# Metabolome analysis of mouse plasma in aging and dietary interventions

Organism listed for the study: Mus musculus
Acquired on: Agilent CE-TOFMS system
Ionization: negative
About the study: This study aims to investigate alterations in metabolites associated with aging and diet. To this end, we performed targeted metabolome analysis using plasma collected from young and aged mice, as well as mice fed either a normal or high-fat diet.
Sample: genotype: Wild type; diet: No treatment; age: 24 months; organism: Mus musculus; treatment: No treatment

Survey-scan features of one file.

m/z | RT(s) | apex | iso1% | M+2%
118.965 | 876 | 1.7e3 | - | -
120.568 | 877 | 3.4e3 | - | -
120.958 | 877 | 2.4e3 | - | -
92.162 | 878 | 5.8e3 | - | -
92.229 | 878 | 4.3e3 | - | -
60.772 | 880 | 2.8e3 | - | -
123.989 | 880 | 2.0e3 | - | -
94.991 | 880 | 1.8e3 | - | -
60.745 | 880 | 3.0e3 | - | -
122.046 | 880 | 2.6e3 | - | -
61.318 | 880 | 2.0e3 | - | -
60.166 | 881 | 6.8e3 | - | -
58.883 | 881 | 3.9e3 | - | -
92.314 | 881 | 3.4e3 | - | -
155.005 | 882 | 3.3e3 | - | -
91.037 | 882 | 2.2e3 | - | -
123.993 | 882 | 1.8e3 | - | -
120.997 | 883 | 2.3e3 | - | -
120.805 | 884 | 2.7e3 | - | -
60.927 | 884 | 2.4e3 | - | -
61.527 | 884 | 1.7e3 | - | -
118.927 | 884 | 1.6e3 | - | -
120.243 | 884 | 5.5e3 | - | -
121.458 | 884 | 1.8e3 | - | -
61.619 | 884 | 1.7e3 | - | -
144.991 | 885 | 2.0e3 | - | -
120.173 | 886 | 7.0e3 | - | -
58.581 | 886 | 3.2e3 | - | -
150.048 | 887 | 1.6e3 | - | -
61.090 | 888 | 3.2e3 | - | -
58.544 | 888 | 2.9e3 | - | -
121.176 | 889 | 2.4e3 | - | -
118.844 | 889 | 1.6e3 | - | -
60.184 | 889 | 6.6e3 | - | -
121.496 | 889 | 1.7e3 | - | -
60.437 | 890 | 4.4e3 | - | -
61.399 | 890 | 2.0e3 | - | -
92.526 | 890 | 2.0e3 | - | -
92.133 | 891 | 1.1e4 | - | -
121.227 | 891 | 2.2e3 | - | -
106.021 | 891 | 1.8e3 | - | -
59.725 | 891 | 1.2e4 | - | -
103.040 | 893 | 3.9e3 | - | -
60.709 | 893 | 3.2e3 | - | -
144.996 | 893 | 2.0e3 | - | -
61.481 | 893 | 1.8e3 | - | -
59.983 | 893 | 1.6e4 | - | -
194.989 | 893 | 2.0e3 | - | -
137.047 | 893 | 1.9e3 | - | -
60.274 | 894 | 5.6e3 | - | -
60.954 | 894 | 2.5e3 | - | -
123.990 | 894 | 1.9e3 | - | -
89.024 | 895 | 3.0e3 | - | -
120.856 | 895 | 2.6e3 | - | -
59.959 | 896 | 7.2e3 | - | -
60.482 | 896 | 4.1e3 | - | -
61.163 | 896 | 2.3e3 | - | -
58.967 | 897 | 4.4e3 | - | -
121.149 | 897 | 2.8e3 | - | -
91.034 | 897 | 1.9e3 | - | -
92.605 | 897 | 1.7e3 | - | -
61.714 | 897 | 1.6e3 | - | -
92.291 | 897 | 3.4e3 | - | -
121.201 | 897 | 2.2e3 | - | -
118.927 | 897 | 1.7e3 | - | -
150.044 | 897 | 1.5e3 | - | -
59.608 | 898 | 1.5e4 | - | -
59.941 | 898 | 7.6e3 | - | -
118.154 | 898 | 2.0e3 | - | -
144.996 | 898 | 2.0e3 | - | -
58.669 | 899 | 3.9e3 | - | -
150.048 | 899 | 1.6e3 | - | -
92.443 | 901 | 2.3e3 | - | -
118.590 | 901 | 1.8e3 | - | -
118.743 | 901 | 1.7e3 | - | -
58.607 | 902 | 3.6e3 | - | -
120.626 | 902 | 3.3e3 | - | -
61.308 | 902 | 2.0e3 | - | -
118.933 | 902 | 1.8e3 | - | -
60.121 | 903 | 8.9e3 | - | -
60.148 | 903 | 7.1e3 | - | -
121.625 | 903 | 1.6e3 | - | -
60.740 | 904 | 3.0e3 | - | -
77.023 | 905 | 2.0e3 | - | -
119.530 | 905 | 1.6e4 | - | -
121.278 | 905 | 2.1e3 | - | -
118.965 | 906 | 1.7e3 | - | -
121.535 | 906 | 1.6e3 | - | -
124.035 | 907 | 1.8e3 | - | -
118.857 | 907 | 1.5e3 | - | -
121.406 | 907 | 2.0e3 | - | -
61.117 | 908 | 2.8e3 | - | -
137.048 | 908 | 2.1e3 | - | -
121.311 | 908 | 2.0e3 | - | -
92.133 | 910 | 1.2e4 | - | -
92.269 | 910 | 3.7e3 | - | -
61.144 | 910 | 2.5e3 | - | -
92.475 | 910 | 2.2e3 | - | -
118.483 | 911 | 1.8e3 | - | -
666.025 | 911 | 1.5e3 | - | -
